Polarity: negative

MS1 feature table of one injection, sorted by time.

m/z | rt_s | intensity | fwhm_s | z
163.018 | 391 | 1.1e5 | 15 | -
397.010 | 391 | 7.2e4 | 11 | -
869.150 | 391 | 4.2e4 | 21 | -
362.055 | 392 | 3.7e5 | 57 | -
351.039 | 392 | 2.1e5 | 35 | -
350.043 | 392 | 4.9e4 | 14 | -
178.051 | 394 | 1.6e5 | 27 | -
361.058 | 394 | 1.2e5 | 35 | -
333.028 | 394 | 5.7e4 | 31 | -
171.103 | 394 | 5.1e4 | 104 | -
763.124 | 394 | 4.2e4 | 14 | -
165.029 | 396 | 2.2e5 | 74 | -
164.072 | 396 | 1.0e5 | 26 | -
191.012 | 396 | 7.7e4 | 17 | -
145.021 | 396 | 4.3e4 | 6 | -
109.041 | 397 | 5.3e4 | 17 | -
335.063 | 397 | 4.7e4 | 8 | -
174.099 | 399 | 1.9e5 | 24 | -
379.070 | 399 | 1.1e5 | 32 | -
126.020 | 399 | 6.6e4 | 44 | -
509.079 | 399 | 6.1e4 | 20 | -
218.104 | 399 | 5.8e4 | 23 | -
795.149 | 399 | 4.6e4 | 26 | -
189.022 | 399 | 4.1e4 | 33 | -
380.065 | 400 | 3.2e5 | 41 | 1
334.060 | 400 | 2.0e5 | 26 | -
163.018 | 400 | 1.1e5 | 8 | -
129.015 | 400 | 6.6e4 | 9 | -
190.950 | 400 | 4.3e4 | 17 | -
236.005 | 402 | 1.6e5 | 66 | -
163.080 | 402 | 8.2e4 | 11 | -
353.054 | 402 | 7.6e4 | 17 | -
159.015 | 402 | 6.8e4 | 54 | -
318.065 | 402 | 6.5e4 | 19 | -
129.025 | 402 | 6.5e4 | 30 | -
172.958 | 402 | 5.9e4 | 36 | -
255.019 | 402 | 5.6e4 | 14 | -
316.037 | 402 | 5.4e4 | 22 | -
333.063 | 402 | 5.0e4 | 28 | -
191.091 | 402 | 4.9e4 | 6 | -
206.068 | 402 | 4.5e4 | 29 | -
394.054 | 402 | 4.2e4 | 17 | -
443.069 | 403 | 6.8e4 | 18 | -
191.012 | 403 | 5.8e4 | 18 | -
591.064 | 403 | 5.3e4 | 44 | -
291.054 | 405 | 1.5e5 | 28 | -
407.046 | 405 | 8.7e4 | 23 | -
163.033 | 405 | 8.5e4 | 6 | -
129.015 | 405 | 5.5e4 | 24 | -
453.051 | 405 | 5.4e4 | 27 | -
621.077 | 405 | 5.4e4 | 27 | -
154.088 | 405 | 5.0e4 | 42 | -
307.049 | 406 | 5.2e5 | 29 | 1
317.033 | 406 | 1.6e5 | 44 | -
479.069 | 406 | 1.0e5 | 23 | -
162.971 | 406 | 6.0e4 | 11 | -
199.023 | 406 | 4.6e4 | 27 | -
128.981 | 406 | 4.2e4 | 9 | -
465.051 | 407 | 1.4e5 | 19 | 1
152.981 | 408 | 4.9e4 | 42 | -
122.086 | 409 | 5.2e5 | 6 | -
116.072 | 409 | 3.8e5 | 8 | -
134.046 | 409 | 1.7e5 | 21 | -
808.131 | 409 | 5.1e4 | 21 | -
451.074 | 409 | 4.2e4 | 31 | -
306.065 | 411 | 3.7e5 | 14 | -
306.052 | 411 | 1.5e5 | 19 | 1
305.068 | 411 | 9.1e4 | 16 | -
303.034 | 411 | 8.5e4 | 29 | -
432.119 | 411 | 5.6e4 | 12 | -
809.129 | 412 | 9.8e4 | 27 | -
163.032 | 412 | 9.5e4 | 6 | -
841.157 | 412 | 6.1e4 | 20 | -
191.029 | 412 | 4.7e4 | 14 | -
653.103 | 412 | 4.1e4 | 24 | -
352.070 | 414 | 5.7e4 | 15 | -
623.093 | 415 | 7.0e4 | 34 | 1
117.075 | 415 | 5.0e4 | 18 | -
132.982 | 415 | 4.1e4 | 20 | -
162.969 | 417 | 5.9e4 | 6 | -
85.005 | 417 | 4.1e4 | 27 | -
258.062 | 418 | 1.7e5 | 24 | -
163.018 | 418 | 9.6e4 | 21 | -
310.050 | 418 | 7.9e4 | 54 | -
255.000 | 418 | 6.9e4 | 21 | -
163.016 | 418 | 5.2e4 | 9 | -
191.011 | 418 | 4.9e4 | 14 | -
121.082 | 418 | 4.5e4 | 18 | -
377.035 | 419 | 4.2e4 | 18 | -
390.074 | 421 | 1.8e5 | 23 | -
343.053 | 421 | 2.7e5 | 50 | 1
103.004 | 421 | 2.6e5 | 17 | -
354.069 | 423 | 1.1e5 | 23 | -
109.041 | 423 | 4.4e4 | 15 | -
292.032 | 423 | 4.3e4 | 20 | -
163.018 | 426 | 9.8e4 | 9 | -
641.103 | 426 | 4.3e4 | 30 | -
551.106 | 427 | 6.5e4 | 16 | 1
141.017 | 427 | 1.9e5 | 27 | -
459.057 | 427 | 6.1e4 | 20 | -
217.084 | 427 | 5.2e4 | 9 | -
325.042 | 429 | 7.3e4 | 30 | -
174.993 | 429 | 6.5e4 | 18 | -
217.003 | 429 | 5.9e4 | 11 | -
162.969 | 429 | 5.9e4 | 9 | -
499.095 | 429 | 5.8e4 | 9 | -
687.108 | 429 | 4.3e4 | 9 | -
119.067 | 429 | 4.3e4 | 11 | -
307.068 | 430 | 2.0e5 | 15 | 1
320.063 | 430 | 1.6e5 | 9 | -
438.079 | 430 | 2.6e5 | 12 | 1
134.049 | 430 | 2.4e5 | 6 | -
231.052 | 430 | 2.3e5 | 12 | 1
338.074 | 430 | 1.4e5 | 6 | 1
302.053 | 430 | 1.3e5 | 6 | -
323.079 | 430 | 8.7e4 | 9 | -
932.171 | 430 | 7.5e4 | 7 | -
915.156 | 430 | 7.5e4 | 7 | -
287.052 | 430 | 7.3e4 | 7 | -
425.076 | 430 | 6.0e4 | 7 | -
837.126 | 430 | 5.6e4 | 7 | -
234.976 | 430 | 5.5e4 | 19 | -
887.161 | 430 | 4.7e4 | 11 | -
533.096 | 430 | 4.3e4 | 10 | -
494.105 | 430 | 4.1e4 | 13 | -
335.080 | 432 | 8.3e4 | 10 | -
855.137 | 432 | 1.8e5 | 12 | -
305.070 | 432 | 1.4e5 | 9 | 1
519.080 | 432 | 1.4e5 | 11 | 1
933.166 | 432 | 1.3e5 | 9 | -
854.141 | 432 | 9.7e4 | 7 | -
187.073 | 432 | 8.7e4 | 6 | -
891.205 | 432 | 6.6e4 | 7 | -
777.102 | 432 | 5.9e4 | 10 | -
969.240 | 432 | 5.6e4 | 6 | -
347.080 | 432 | 5.5e4 | 9 | -
246.062 | 432 | 4.7e4 | 10 | -
380.089 | 432 | 4.7e4 | 7 | -
289.057 | 432 | 4.5e4 | 9 | -
362.073 | 432 | 4.5e4 | 6 | -
301.032 | 432 | 4.1e4 | 9 | -
403.071 | 433 | 1.1e5 | 7 | -
393.085 | 433 | 3.9e5 | 13 | -
453.105 | 433 | 3.6e5 | 9 | -
436.079 | 433 | 3.5e5 | 12 | -
331.043 | 433 | 3.0e5 | 7 | 1
293.052 | 433 | 3.0e5 | 7 | 1
207.052 | 433 | 2.9e5 | 15 | -
436.092 | 433 | 2.9e5 | 7 | 1
247.027 | 433 | 2.9e5 | 5 | -
315.059 | 433 | 2.8e5 | 6 | -
269.078 | 433 | 2.6e5 | 8 | -
71.014 | 433 | 2.6e5 | 7 | -
118.015 | 433 | 2.5e5 | 10 | -
143.035 | 433 | 2.3e5 | 9 | -
277.057 | 433 | 2.1e5 | 12 | -
186.017 | 433 | 2.0e5 | 7 | -
337.053 | 433 | 1.9e5 | 9 | 1
345.059 | 433 | 1.9e5 | 5 | -
381.086 | 433 | 1.8e5 | 7 | -
171.067 | 433 | 1.5e5 | 9 | -
291.054 | 433 | 1.3e5 | 6 | -
339.058 | 433 | 1.3e5 | 9 | -
260.041 | 433 | 1.1e5 | 7 | -
259.058 | 433 | 1.0e5 | 21 | -
161.046 | 433 | 9.7e4 | 12 | -
435.095 | 433 | 9.6e4 | 7 | -
261.043 | 433 | 9.3e4 | 6 | -
250.057 | 433 | 7.3e4 | 13 | -
348.039 | 433 | 7.2e4 | 7 | -
369.069 | 433 | 6.8e4 | 8 | -
158.023 | 433 | 6.7e4 | 10 | -
669.097 | 433 | 6.7e4 | 17 | -
259.130 | 433 | 6.4e4 | 9 | -
286.057 | 433 | 6.3e4 | 7 | -
300.073 | 433 | 5.9e4 | 9 | -
251.078 | 433 | 5.8e4 | 11 | -
480.104 | 433 | 5.6e4 | 6 | -
465.106 | 433 | 5.6e4 | 7 | -
246.031 | 433 | 5.5e4 | 5 | -
401.073 | 433 | 4.2e4 | 6 | -
256.094 | 433 | 4.1e4 | 6 | -
407.065 | 435 | 4.3e5 | 7 | -
469.102 | 435 | 4.2e5 | 6 | 1
288.976 | 435 | 2.6e5 | 7 | -
394.069 | 435 | 2.4e5 | 9 | -
493.101 | 435 | 2.2e5 | 13 | -
348.076 | 435 | 1.8e5 | 9 | 1
319.050 | 435 | 1.4e5 | 7 | -
481.101 | 435 | 1.4e5 | 9 | 1
491.085 | 435 | 1.3e5 | 8 | 1
247.046 | 435 | 1.2e5 | 30 | -
333.047 | 435 | 1.1e5 | 9 | -
317.016 | 435 | 1.1e5 | 10 | -
361.054 | 435 | 1.0e5 | 8 | -
406.068 | 435 | 1.0e5 | 6 | -
380.053 | 435 | 1.0e5 | 9 | -
249.062 | 435 | 9.9e4 | 9 | -
335.063 | 435 | 9.6e4 | 7 | -
468.105 | 435 | 9.1e4 | 6 | -
287.041 | 435 | 8.3e4 | 19 | -
275.022 | 435 | 8.1e4 | 6 | -
426.105 | 435 | 7.6e4 | 9 | -
509.096 | 435 | 6.0e4 | 9 | -
451.091 | 435 | 5.9e4 | 24 | -
418.068 | 435 | 4.7e4 | 22 | -
347.038 | 435 | 4.6e4 | 4 | -
223.046 | 435 | 5.5e5 | 7 | 1
142.015 | 435 | 4.4e5 | 9 | -
127.004 | 435 | 4.1e5 | 9 | -
189.041 | 435 | 3.4e5 | 10 | -
221.067 | 435 | 3.4e5 | 10 | -
333.059 | 435 | 3.3e5 | 6 | -
88.004 | 435 | 2.7e5 | 13 | -
321.065 | 435 | 2.6e5 | 10 | 1
503.080 | 435 | 2.1e5 | 6 | 1
275.041 | 435 | 1.9e5 | 9 | -
116.035 | 435 | 1.9e5 | 10 | -
291.036 | 435 | 1.4e5 | 57 | -
367.070 | 435 | 1.3e5 | 10 | -
393.050 | 435 | 1.3e5 | 13 | -
415.074 | 435 | 1.2e5 | 7 | -
132.031 | 435 | 8.1e4 | 19 | -
124.004 | 435 | 8.0e4 | 6 | -
192.034 | 435 | 7.9e4 | 7 | -
330.065 | 435 | 7.7e4 | 10 | 1
435.060 | 435 | 7.1e4 | 7 | -
237.062 | 435 | 6.5e4 | 9 | -
215.057 | 435 | 6.2e4 | 9 | -
375.039 | 435 | 6.1e4 | 10 | -
273.025 | 435 | 5.5e4 | 12 | -
406.081 | 435 | 5.0e4 | 7 | -
536.108 | 435 | 4.9e4 | 9 | -
263.041 | 435 | 4.7e4 | 11 | -
137.025 | 435 | 4.5e4 | 47 | -
366.073 | 435 | 4.5e4 | 7 | -
122.025 | 435 | 4.3e4 | 6 | -
387.038 | 435 | 4.2e4 | 7 | -
441.070 | 436 | 1.6e5 | 7 | 1
365.054 | 436 | 1.4e5 | 9 | 1
279.073 | 436 | 7.9e4 | 24 | -
453.071 | 436 | 5.0e4 | 7 | -
492.105 | 436 | 4.8e4 | 24 | -
509.079 | 436 | 4.4e4 | 12 | -
114.020 | 436 | 5.2e5 | 18 | -
245.031 | 436 | 2.7e5 | 10 | -
345.047 | 436 | 2.6e5 | 7 | 1
537.073 | 436 | 2.6e5 | 9 | 1
176.021 | 436 | 2.2e5 | 19 | -
351.075 | 436 | 2.1e5 | 15 | 1
305.052 | 436 | 1.4e5 | 36 | -
219.015 | 436 | 1.2e5 | 16 | -
273.073 | 436 | 1.1e5 | 10 | -
201.005 | 436 | 7.7e4 | 10 | -
376.034 | 436 | 7.0e4 | 12 | -
232.047 | 436 | 6.6e4 | 19 | -
180.990 | 436 | 6.2e4 | 19 | -
823.106 | 436 | 5.5e4 | 10 | -
449.106 | 436 | 4.9e4 | 9 | 1
162.013 | 436 | 4.8e4 | 12 | -
255.019 | 436 | 4.4e4 | 6 | -
467.069 | 436 | 4.3e4 | 10 | -
577.088 | 436 | 4.2e4 | 7 | -
304.068 | 438 | 5.0e5 | 9 | -
270.102 | 438 | 1.8e5 | 80 | -
346.060 | 438 | 1.3e5 | 15 | 1
389.054 | 438 | 8.0e4 | 15 | -
333.028 | 438 | 7.8e4 | 9 | -
129.014 | 438 | 7.7e4 | 6 | -
901.141 | 438 | 7.0e4 | 19 | -
555.086 | 438 | 6.4e4 | 9 | -
245.078 | 438 | 6.0e4 | 18 | -
273.037 | 438 | 5.5e4 | 6 | -
545.059 | 438 | 4.5e4 | 7 | -
353.037 | 439 | 1.9e5 | 9 | 1
392.064 | 439 | 8.9e4 | 20 | -
361.023 | 439 | 8.9e4 | 11 | -
151.062 | 439 | 3.4e5 | 16 | -
104.036 | 439 | 1.3e5 | 18 | -
113.996 | 439 | 1.1e5 | 7 | -
191.011 | 439 | 1.1e5 | 6 | -
349.023 | 439 | 6.4e4 | 9 | -
505.064 | 439 | 5.8e4 | 16 | -
191.089 | 439 | 5.4e4 | 8 | -
154.058 | 439 | 4.7e4 | 10 | -
208.047 | 439 | 4.7e4 | 6 | -
127.040 | 439 | 4.6e4 | 24 | -
341.037 | 439 | 4.4e4 | 13 | -
307.031 | 440 | 1.1e5 | 7 | -
130.999 | 441 | 1.9e5 | 16 | -
374.055 | 441 | 1.8e5 | 10 | 1
191.028 | 441 | 8.6e4 | 10 | -
368.048 | 441 | 5.3e4 | 21 | -
345.064 | 441 | 4.7e4 | 8 | -
315.017 | 441 | 4.3e4 | 5 | -
372.972 | 442 | 8.4e4 | 12 | -
385.052 | 442 | 6.0e4 | 23 | -
129.025 | 442 | 8.8e4 | 19 | -
130.051 | 442 | 7.1e4 | 22 | -
145.020 | 442 | 6.2e4 | 19 | -
840.138 | 442 | 4.8e4 | 6 | -
390.037 | 444 | 4.5e5 | 15 | -
345.028 | 444 | 4.3e5 | 16 | 1
289.021 | 444 | 1.9e5 | 18 | -
408.048 | 444 | 1.8e5 | 50 | -
189.091 | 444 | 1.7e5 | 13 | -
404.053 | 444 | 1.6e5 | 19 | -
344.032 | 444 | 1.2e5 | 16 | -
228.052 | 444 | 1.1e5 | 13 | -
373.023 | 444 | 1.1e5 | 16 | -
126.905 | 444 | 1.1e5 | 9 | -
186.087 | 444 | 7.1e4 | 12 | -
145.009 | 444 | 6.8e4 | 12 | -
128.981 | 444 | 5.6e4 | 21 | -
123.902 | 444 | 4.9e4 | 12 | -
905.184 | 444 | 4.7e4 | 15 | -
191.011 | 445 | 1.4e5 | 12 | -
159.015 | 445 | 8.0e4 | 15 | -
868.118 | 445 | 5.5e4 | 18 | -
433.081 | 446 | 4.1e5 | 18 | -
392.048 | 446 | 6.6e4 | 27 | -
460.079 | 447 | 3.1e5 | 20 | -
205.036 | 447 | 2.1e5 | 20 | -
228.999 | 447 | 1.8e5 | 14 | -
432.084 | 447 | 1.2e5 | 13 | -
637.072 | 447 | 1.0e5 | 21 | 1
869.116 | 447 | 9.8e4 | 21 | -
351.022 | 447 | 9.3e4 | 46 | -
477.070 | 447 | 8.7e4 | 17 | -
449.075 | 447 | 8.1e4 | 29 | -
191.092 | 447 | 6.4e4 | 7 | -
447.096 | 447 | 4.9e4 | 15 | -
443.014 | 447 | 4.3e4 | 13 | -
265.057 | 448 | 3.1e5 | 16 | -
453.090 | 448 | 4.0e5 | 19 | -
141.020 | 448 | 1.2e5 | 19 | -
191.029 | 448 | 1.0e5 | 7 | -
191.012 | 448 | 9.8e4 | 29 | -
129.056 | 448 | 7.1e4 | 47 | -
187.098 | 448 | 7.1e4 | 19 | -
157.051 | 448 | 6.6e4 | 28 | -
172.958 | 448 | 6.4e4 | 41 | -
193.036 | 448 | 6.4e4 | 33 | -
125.025 | 448 | 5.6e4 | 12 | -
272.041 | 448 | 5.1e4 | 20 | -
189.052 | 448 | 4.8e4 | 15 | -
475.072 | 448 | 4.5e4 | 21 | -
405.085 | 449 | 2.1e5 | 49 | -
303.037 | 449 | 1.3e5 | 26 | -
434.085 | 449 | 7.3e4 | 12 | -
463.080 | 449 | 5.6e4 | 13 | -
479.086 | 450 | 5.7e5 | 23 | 1
531.117 | 450 | 3.5e5 | 15 | 1
478.088 | 450 | 1.5e5 | 21 | -
261.026 | 450 | 1.3e5 | 15 | -
113.024 | 450 | 1.3e5 | 18 | -
784.157 | 450 | 1.3e5 | 15 | 1
260.055 | 450 | 1.2e5 | 15 | -
469.084 | 450 | 1.2e5 | 24 | -
530.120 | 450 | 1.1e5 | 11 | -
226.997 | 450 | 1.1e5 | 35 | -
425.095 | 450 | 6.1e4 | 18 | -
101.061 | 450 | 5.8e4 | 28 | -
261.073 | 451 | 5.7e4 | 17 | -
215.020 | 451 | 1.8e5 | 13 | -
287.059 | 451 | 1.4e5 | 18 | -
129.015 | 451 | 6.8e4 | 26 | -
347.027 | 453 | 2.6e5 | 34 | 1
201.041 | 453 | 2.0e5 | 33 | -
243.051 | 453 | 1.9e5 | 23 | -
471.100 | 453 | 1.3e5 | 22 | 1
306.036 | 453 | 9.9e4 | 15 | -
478.103 | 453 | 9.7e4 | 20 | -
199.171 | 453 | 8.5e4 | 53 | -
143.072 | 453 | 6.2e4 | 25 | -
655.081 | 453 | 5.2e4 | 32 | -
87.045 | 453 | 4.8e4 | 32 | -
493.082 | 453 | 4.3e4 | 23 | -
277.038 | 454 | 3.8e5 | 18 | -
304.037 | 454 | 2.0e5 | 17 | -
477.090 | 454 | 1.9e5 | 18 | -
374.079 | 454 | 1.7e5 | 12 | -
288.054 | 454 | 4.3e4 | 17 | -
475.090 | 454 | 3.2e5 | 18 | -
487.095 | 454 | 2.0e5 | 27 | -
259.046 | 454 | 1.7e5 | 35 | -
141.020 | 454 | 1.2e5 | 21 | -
153.020 | 454 | 1.1e5 | 21 | -
279.036 | 454 | 1.1e5 | 13 | -
276.041 | 454 | 8.9e4 | 15 | -
337.059 | 454 | 5.7e4 | 17 | -
183.030 | 454 | 5.6e4 | 20 | -
211.035 | 454 | 4.6e4 | 26 | -
365.091 | 454 | 4.5e4 | 5 | -
297.047 | 456 | 3.4e5 | 14 | 1
259.027 | 456 | 1.9e5 | 17 | -
104.991 | 456 | 5.3e4 | 15 | -
431.065 | 456 | 4.7e4 | 23 | -
117.005 | 456 | 4.6e4 | 6 | -
652.083 | 456 | 4.1e4 | 20 | -
